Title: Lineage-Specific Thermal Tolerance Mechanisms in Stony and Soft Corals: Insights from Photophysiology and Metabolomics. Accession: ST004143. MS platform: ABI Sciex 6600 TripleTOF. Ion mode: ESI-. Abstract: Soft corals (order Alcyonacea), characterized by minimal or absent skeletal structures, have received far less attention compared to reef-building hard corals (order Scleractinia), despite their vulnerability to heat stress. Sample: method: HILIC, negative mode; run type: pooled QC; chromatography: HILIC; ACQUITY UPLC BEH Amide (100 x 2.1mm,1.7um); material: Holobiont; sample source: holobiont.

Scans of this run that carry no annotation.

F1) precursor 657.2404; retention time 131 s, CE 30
555.284 4
577.240 100

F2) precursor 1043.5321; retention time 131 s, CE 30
707.366 2
778.573 3
778.611 1
983.561 1
983.592 1
1043.538 100

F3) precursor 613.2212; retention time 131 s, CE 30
87.010 2
464.298 3
537.190 9
537.214 6
555.276 2
555.350 3
581.217 6
613.228 100

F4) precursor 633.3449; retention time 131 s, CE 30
281.239 12
429.385 12
435.251 5
556.288 14
556.314 20
574.301 11
606.311 23
606.335 100
613.235 9
633.350 84

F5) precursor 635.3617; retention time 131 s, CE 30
283.260 4
558.315 7
576.337 3
608.354 100
635.362 96

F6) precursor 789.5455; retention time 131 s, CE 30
301.214 10
303.230 6
436.275 4
577.223 11
577.240 7
577.262 5
704.434 5
707.509 7
720.467 5
720.490 9
720.526 15
789.548 100

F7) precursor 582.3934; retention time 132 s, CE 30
59.016 24
283.260 68
305.249 30
436.282 9
463.298 14
481.313 100
508.324 60
508.348 48
523.303 10

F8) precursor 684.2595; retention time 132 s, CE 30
577.241 100

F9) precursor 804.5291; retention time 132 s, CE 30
281.251 7
303.232 10
331.272 3
418.255 9
716.453 7
722.496 41
722.523 21
729.545 5
730.569 100
736.492 3
736.536 5
752.510 3
752.551 72
752.584 8
753.544 7
754.568 42
772.508 11

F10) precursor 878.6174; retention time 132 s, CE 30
327.224 4
734.486 6
778.565 19
804.586 100

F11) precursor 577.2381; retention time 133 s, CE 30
220.106 1
253.082 1
299.037 5
334.140 2
334.155 1
390.178 7
422.962 2
424.149 1
436.286 4
462.277 3
462.300 8
468.207 3
486.219 5
513.226 4
513.247 12
513.284 2
550.301 5
550.320 13
577.238 100

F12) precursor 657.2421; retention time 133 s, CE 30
577.242 100

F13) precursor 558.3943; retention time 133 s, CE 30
59.015 27
175.059 15
208.994 13
281.246 39
330.248 16
387.088 29
457.273 19
457.312 100
499.332 20

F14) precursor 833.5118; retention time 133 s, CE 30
614.242 4
745.474 4
748.512 19
751.535 17
751.559 15
759.590 52
759.615 34
781.592 100
783.586 13
783.623 36
801.552 26
833.524 66

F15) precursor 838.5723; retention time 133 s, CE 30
255.223 6
301.206 16
480.288 4
480.313 8
735.530 22
749.537 7
764.508 100
764.537 88
777.570 10
778.465 10
778.579 98
779.534 10
781.583 8
838.571 18

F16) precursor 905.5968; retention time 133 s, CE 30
249.188 3
301.214 11
302.221 8
328.244 9
831.528 23
831.565 100
905.597 15

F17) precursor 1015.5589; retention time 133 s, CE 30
301.212 8
397.132 13
653.297 4
681.351 5
699.357 100
862.553 7
955.532 29
955.585 6

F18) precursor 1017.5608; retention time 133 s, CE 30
275.195 13
301.214 23
379.120 12
397.133 18
655.333 36
673.333 14
681.349 44
699.348 18
957.551 100

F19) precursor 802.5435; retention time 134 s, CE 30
303.230 16
728.558 24
750.540 81
752.558 100
752.658 3
802.548 16

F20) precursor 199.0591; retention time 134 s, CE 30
59.015 77
116.920 65
116.929 54
155.148 100

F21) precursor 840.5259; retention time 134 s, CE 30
303.234 7
750.526 5
764.096 4
766.538 100
778.554 3
779.567 10
780.582 33
790.524 14

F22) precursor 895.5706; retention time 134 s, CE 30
410.295 4
722.502 6
794.569 12
820.583 6
821.582 100
833.572 6
833.628 5
895.565 19

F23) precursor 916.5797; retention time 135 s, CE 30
111.024 8
148.008 7
156.066 7
283.235 15
327.228 18
722.505 19
723.538 15
806.592 20
811.507 5
842.576 37
842.609 16
856.548 61
856.592 100
856.626 16
916.566 16

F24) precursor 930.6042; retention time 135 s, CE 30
327.231 21
811.513 7
856.571 100
930.609 21

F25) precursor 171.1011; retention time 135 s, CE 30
99.079 61
171.101 100

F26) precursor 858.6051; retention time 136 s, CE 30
327.236 19
737.540 7
738.540 4
739.503 8
780.571 15
780.593 27
781.594 3
784.570 100
796.603 5
808.623 5
854.614 6
858.610 41

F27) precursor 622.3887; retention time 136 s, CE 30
548.354 5
563.347 4
578.248 9
578.277 3
594.374 8
595.385 100
622.393 78

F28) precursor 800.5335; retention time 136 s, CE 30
277.209 8
726.539 100
740.517 6
750.520 29
750.547 85
778.580 15
800.522 8
800.534 4

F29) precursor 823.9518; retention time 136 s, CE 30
750.540 100

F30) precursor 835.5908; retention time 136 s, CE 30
722.509 68
723.506 91
750.568 100
761.573 16
778.579 55
785.574 8

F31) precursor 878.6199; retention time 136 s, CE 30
327.230 4
804.585 100
804.658 4
878.623 7

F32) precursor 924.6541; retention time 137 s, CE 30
59.013 3
173.006 10
303.228 4
331.264 10
750.533 35
750.561 40
752.560 9
753.524 12
850.585 13
850.625 100
865.621 13

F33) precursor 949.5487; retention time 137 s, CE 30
722.468 7
722.508 100
750.547 3
922.653 3

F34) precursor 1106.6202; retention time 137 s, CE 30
720.510 5
721.498 6
722.514 100

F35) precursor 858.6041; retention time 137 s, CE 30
327.232 18
739.516 3
778.567 19
781.595 3
784.571 100
858.608 23

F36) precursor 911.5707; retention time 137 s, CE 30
722.512 100

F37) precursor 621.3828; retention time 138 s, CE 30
423.283 3
544.335 4
544.352 3
562.349 4
594.375 100
621.388 82

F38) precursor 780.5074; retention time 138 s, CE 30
303.230 58
331.226 9
331.262 100
466.328 17
494.362 11
754.554 11
762.512 12
780.512 15

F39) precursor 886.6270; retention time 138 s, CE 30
61.988 14
87.011 6
116.926 10
317.205 12
327.224 31
327.241 12
683.497 12
722.479 24
723.515 49
724.507 37
724.523 49
726.551 30
739.495 65
739.542 6
741.469 12
765.578 13
766.551 19
776.549 6
792.578 45
794.592 13
808.558 19
812.514 71
812.572 77
812.604 100
812.651 52
824.632 78
886.616 88

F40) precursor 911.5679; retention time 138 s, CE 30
722.508 100

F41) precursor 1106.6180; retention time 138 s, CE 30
722.507 100

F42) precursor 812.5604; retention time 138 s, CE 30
275.198 3
303.228 5
738.509 90
750.532 3
751.544 6
752.558 100
752.603 5
785.539 7
788.506 3
812.555 65

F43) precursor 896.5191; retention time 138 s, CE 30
722.496 4
792.552 9
822.601 100

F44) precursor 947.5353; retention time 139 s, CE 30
720.485 100
720.528 5
722.477 8
722.513 11
887.561 27

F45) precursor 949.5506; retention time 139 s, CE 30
303.227 6
436.273 4
721.500 4
722.510 100
922.669 4

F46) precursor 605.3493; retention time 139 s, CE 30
490.326 64
490.358 11
506.324 8
518.331 14
578.346 100

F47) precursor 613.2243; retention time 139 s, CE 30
537.189 3
537.209 7
537.230 8
581.194 7
613.227 100

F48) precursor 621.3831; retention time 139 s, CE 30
423.283 4
544.334 3
562.344 3
594.373 100
621.386 76

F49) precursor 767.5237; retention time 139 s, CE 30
59.013 3
303.228 17
304.233 6
752.558 68
767.532 100

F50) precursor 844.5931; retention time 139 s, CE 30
303.231 5
724.484 3
752.560 100
767.529 3
770.568 87
782.558 6
784.578 6
792.543 5
794.564 11
812.586 7
826.606 12
844.595 36

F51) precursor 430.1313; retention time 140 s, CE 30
61.992 4
65.999 26
89.023 5
97.029 10
112.040 100
119.034 9
125.024 6
130.093 6
143.036 3
197.045 4
